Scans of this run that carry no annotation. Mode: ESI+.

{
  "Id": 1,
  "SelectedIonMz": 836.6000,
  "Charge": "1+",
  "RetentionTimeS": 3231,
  "ions": {"184.0465": 100, "185.0281": 21, "186.0467": 8, "651.6116": 45, "818.6481": 5}
}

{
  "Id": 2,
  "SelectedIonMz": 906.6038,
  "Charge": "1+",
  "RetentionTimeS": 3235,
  "ions": {"295.2512": 10, "309.3182": 21, "429.1188": 18, "504.3846": 10, "588.7684": 11, "608.4401": 10, "613.6821": 10, "624.2418": 15, "625.5222": 12, "629.9048": 13, "750.6907": 13, "778.9432": 17, "792.9273": 15, "832.9745": 12, "846.6682": 61, "847.7217": 50, "859.9920": 10, "870.7928": 17, "871.9263": 18, "877.2552": 29, "888.7802": 100, "889.7726": 30}
}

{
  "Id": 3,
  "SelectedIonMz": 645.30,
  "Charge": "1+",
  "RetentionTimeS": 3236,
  "ions": {"267.3241": 14, "269.3236": 25, "340.1088": 4, "341.8908": 15, "343.1355": 4, "344.1464": 5, "484.5022": 12, "498.2948": 4, "569.6562": 4, "586.3438": 5, "587.5559": 7, "589.6101": 22, "604.1010": 8, "609.6841": 10, "626.5462": 13, "627.6399": 93, "628.3268": 100, "637.3475": 10}
}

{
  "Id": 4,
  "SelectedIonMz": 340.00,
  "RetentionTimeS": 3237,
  "ions": {"91.0082": 2, "104.0163": 3, "105.0241": 2, "121.0192": 3, "130.9913": 30, "196.9832": 8, "216.9890": 2, "218.9852": 4, "230.0203": 3, "263.0112": 2, "276.0426": 36, "340.0046": 100}
}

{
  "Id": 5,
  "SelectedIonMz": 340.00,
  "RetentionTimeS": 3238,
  "ions": {"104.0711": 27, "109.1110": 7, "125.1448": 5, "131.0779": 7, "143.0827": 6, "200.2462": 5, "207.1786": 4, "218.9476": 9, "230.1132": 6, "263.0612": 47, "276.0862": 100, "276.6943": 5, "280.0375": 6, "284.2751": 10, "296.3653": 12, "297.2836": 7, "303.0946": 36, "305.8547": 5, "309.3323": 42, "321.2549": 4, "322.2834": 65, "325.1420": 7}
}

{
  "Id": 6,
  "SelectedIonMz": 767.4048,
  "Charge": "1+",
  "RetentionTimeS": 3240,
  "ions": {"184.0770": 11, "625.6498": 34, "626.6372": 100, "750.4104": 42}
}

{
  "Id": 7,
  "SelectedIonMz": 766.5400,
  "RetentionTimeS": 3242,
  "ions": {"184.0732": 69, "203.1795": 4, "339.2888": 27, "625.5179": 100}
}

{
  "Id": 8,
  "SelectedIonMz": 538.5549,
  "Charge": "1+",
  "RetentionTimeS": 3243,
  "ions": {"350.4235": 5, "520.6016": 47, "521.4879": 100}
}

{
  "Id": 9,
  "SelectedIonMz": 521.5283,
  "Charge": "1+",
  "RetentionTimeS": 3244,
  "ions": {"109.1013": 14, "111.1040": 13, "123.1187": 17, "125.1170": 16, "137.0816": 15, "139.1376": 11, "151.1570": 28, "153.2027": 8, "165.1538": 15, "179.1793": 14, "191.2049": 7, "193.1793": 28, "207.2053": 7, "285.3462": 16, "447.4394": 7, "461.4562": 7, "475.5306": 10, "485.5230": 25, "502.6078": 25, "503.5528": 100, "504.4860": 11, "521.5327": 46}
}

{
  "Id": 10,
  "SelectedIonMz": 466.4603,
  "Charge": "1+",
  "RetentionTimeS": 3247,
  "ions": {"326.3344": 5, "368.3092": 12, "410.4503": 5, "421.5036": 5, "438.4253": 4, "448.4860": 55, "449.4653": 100}
}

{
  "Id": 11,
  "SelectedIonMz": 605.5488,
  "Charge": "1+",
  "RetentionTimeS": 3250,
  "ions": {"135.0821": 6, "149.1245": 4, "247.2134": 12, "249.2379": 5, "265.2432": 63, "267.2033": 23, "321.2745": 12, "493.2419": 6, "531.5219": 13, "549.3254": 100, "586.6302": 6, "587.5557": 28}
}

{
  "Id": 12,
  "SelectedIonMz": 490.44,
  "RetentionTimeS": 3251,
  "ions": {"149.0654": 5, "222.2129": 6, "252.2184": 4, "280.2808": 4, "308.3397": 5, "348.4023": 4, "364.3246": 4, "378.3025": 6, "408.4305": 5, "416.4435": 6, "430.4859": 4, "431.4701": 4, "432.3657": 7, "434.3842": 14, "435.3154": 6, "446.4411": 6, "448.5431": 5, "454.4825": 7, "460.3822": 6, "472.4004": 100, "473.4508": 57}
}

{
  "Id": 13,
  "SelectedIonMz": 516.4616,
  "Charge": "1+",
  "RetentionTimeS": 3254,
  "ions": {"134.9673": 6, "247.2057": 6, "359.1896": 21, "471.3545": 100, "498.4827": 6}
}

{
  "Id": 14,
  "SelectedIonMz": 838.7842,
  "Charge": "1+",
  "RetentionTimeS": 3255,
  "ions": {"184.0731": 100, "185.0766": 13, "186.0777": 10, "207.9968": 15, "283.2623": 9, "311.2931": 5, "341.3043": 10, "653.5473": 42}
}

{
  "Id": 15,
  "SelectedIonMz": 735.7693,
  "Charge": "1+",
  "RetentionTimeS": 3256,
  "ions": {"184.0733": 45, "368.3885": 100, "369.3919": 99}
}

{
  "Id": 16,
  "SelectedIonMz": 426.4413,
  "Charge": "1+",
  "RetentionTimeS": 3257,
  "ions": {"179.0539": 14, "194.9803": 10, "247.1616": 25, "259.2546": 39, "261.0535": 23, "263.1606": 10, "277.0385": 6, "279.1314": 8, "296.3064": 10, "300.3181": 25, "320.3385": 11, "329.1684": 17, "347.1828": 8, "356.4112": 9, "366.4503": 20, "370.4491": 28, "371.1784": 6, "384.4147": 21, "394.4396": 13, "398.4584": 10, "408.4705": 100, "409.3638": 54}
}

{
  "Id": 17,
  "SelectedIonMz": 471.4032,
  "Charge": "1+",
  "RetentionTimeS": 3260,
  "ions": {"134.9678": 39, "201.0955": 5, "247.0865": 33, "359.1762": 100}
}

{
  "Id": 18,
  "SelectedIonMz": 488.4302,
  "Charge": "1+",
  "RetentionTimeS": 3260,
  "ions": {"159.1441": 7, "236.2566": 7, "250.1722": 8, "348.4327": 4, "362.3697": 9, "366.3992": 5, "432.4481": 11, "444.4768": 5, "470.5248": 27, "471.4876": 100}
}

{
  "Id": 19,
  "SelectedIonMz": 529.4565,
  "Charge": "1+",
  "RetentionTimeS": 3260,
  "ions": {"189.1367": 5, "217.1486": 14, "220.0892": 13, "221.1454": 6, "412.3792": 13, "473.3766": 6, "483.4388": 7, "493.4176": 7, "511.5121": 100, "512.5359": 12}
}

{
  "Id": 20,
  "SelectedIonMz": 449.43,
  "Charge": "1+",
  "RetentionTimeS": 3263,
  "ions": {"137.1324": 12, "141.1432": 10, "151.1649": 12, "193.1735": 10, "197.1526": 11, "211.1713": 12, "225.2114": 19, "239.2191": 19, "253.2238": 21, "267.2416": 26, "281.2813": 27, "291.2412": 13, "295.2515": 25, "309.3022": 31, "323.2999": 31, "337.3445": 19, "351.3389": 20, "365.3456": 29, "379.3691": 18, "393.4097": 19, "403.4278": 17, "431.4244": 100}
}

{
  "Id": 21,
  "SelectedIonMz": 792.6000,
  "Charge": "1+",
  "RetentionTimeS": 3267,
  "ions": {"184.0370": 56, "606.6099": 5, "607.5906": 27, "651.5751": 100}
}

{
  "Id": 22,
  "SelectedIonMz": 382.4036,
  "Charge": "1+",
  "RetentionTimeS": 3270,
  "ions": {"284.3092": 13, "327.1154": 100, "364.3976": 22}
}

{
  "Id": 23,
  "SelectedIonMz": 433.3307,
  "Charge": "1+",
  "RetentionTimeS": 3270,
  "ions": {"95.0852": 28, "97.1010": 20, "107.0853": 13, "109.1011": 33, "111.0803": 8, "111.1167": 16, "121.1011": 19, "123.0805": 7, "123.1168": 36, "125.0960": 14, "135.0808": 10, "135.1168": 10, "137.1325": 16, "139.0388": 15, "139.1122": 10, "149.0233": 100, "149.0960": 6, "149.1329": 9, "151.1481": 9, "153.1276": 7, "163.1480": 10, "414.4073": 6}
}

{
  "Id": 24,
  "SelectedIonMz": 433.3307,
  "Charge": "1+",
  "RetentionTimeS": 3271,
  "ions": {"85.1002": 52, "99.0888": 22, "109.0957": 10, "121.1331": 7, "125.1046": 8, "127.0930": 67, "135.1383": 6, "141.0941": 84, "149.0483": 33, "151.1325": 8, "167.1224": 10, "205.1862": 9, "275.0934": 99, "289.1389": 100, "293.1649": 34, "305.2890": 5, "307.1952": 34, "349.2367": 7, "359.3714": 5, "377.3603": 11, "414.3736": 15, "415.3788": 100}
}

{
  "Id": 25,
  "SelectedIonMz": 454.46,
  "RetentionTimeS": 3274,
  "ions": {"95.0854": 4, "97.1010": 5, "100.0755": 6, "109.1012": 5, "111.1165": 5, "114.0912": 32, "123.1169": 6, "298.3112": 6, "336.3623": 34, "338.3803": 6, "352.3935": 26, "354.3722": 13, "380.4245": 15, "394.4044": 100, "398.3981": 8, "399.1341": 4, "406.4378": 4, "424.4511": 26, "436.4517": 15, "454.4576": 40}
}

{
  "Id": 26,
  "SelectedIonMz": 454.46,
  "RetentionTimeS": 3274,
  "ions": {"123.1069": 10, "167.1060": 11, "380.4172": 10, "384.4734": 5, "394.4662": 83, "398.4467": 9, "419.4200": 100, "424.5031": 15, "436.5013": 27, "437.4642": 55}
}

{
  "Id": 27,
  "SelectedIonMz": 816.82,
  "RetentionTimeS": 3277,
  "ions": {"184.0681": 63, "550.3500": 10, "630.6207": 6, "631.6071": 100, "632.2421": 5, "675.5572": 31}
}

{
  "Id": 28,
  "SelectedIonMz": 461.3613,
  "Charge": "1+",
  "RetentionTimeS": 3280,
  "ions": {"83.0927": 7, "99.0926": 43, "123.1611": 4, "141.1043": 83, "149.0631": 16, "155.1342": 63, "167.1091": 5, "191.1701": 6, "289.1252": 100, "303.1222": 79, "307.1816": 43, "321.2011": 41, "405.4845": 9, "442.6992": 8, "443.4793": 39}
}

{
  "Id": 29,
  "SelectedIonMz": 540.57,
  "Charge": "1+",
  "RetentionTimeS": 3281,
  "ions": {"284.2019": 4, "296.3600": 6, "312.3595": 10, "504.7025": 8, "505.5385": 7, "522.6489": 100, "523.5919": 40}
}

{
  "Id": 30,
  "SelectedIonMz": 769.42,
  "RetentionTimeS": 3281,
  "ions": {"146.9819": 5, "184.0733": 100, "185.0769": 22, "186.0777": 11}
}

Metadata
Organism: Homo sapiens
Instrument: LTQ Orbitrap Velos
Study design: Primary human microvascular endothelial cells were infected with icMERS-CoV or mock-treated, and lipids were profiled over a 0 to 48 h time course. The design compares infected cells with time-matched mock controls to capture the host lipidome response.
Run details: time: 48 h; material: primary human microvascular endothelial cells; extract: MPLEx chloroform phase (lipids); treatment: icMERS-CoV infection; method: lipidomics, positive mode, HSS T3 column, LTQ Orbitrap Velos
Study: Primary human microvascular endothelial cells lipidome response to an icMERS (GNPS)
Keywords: omics, lipidomics, MERS-CoV
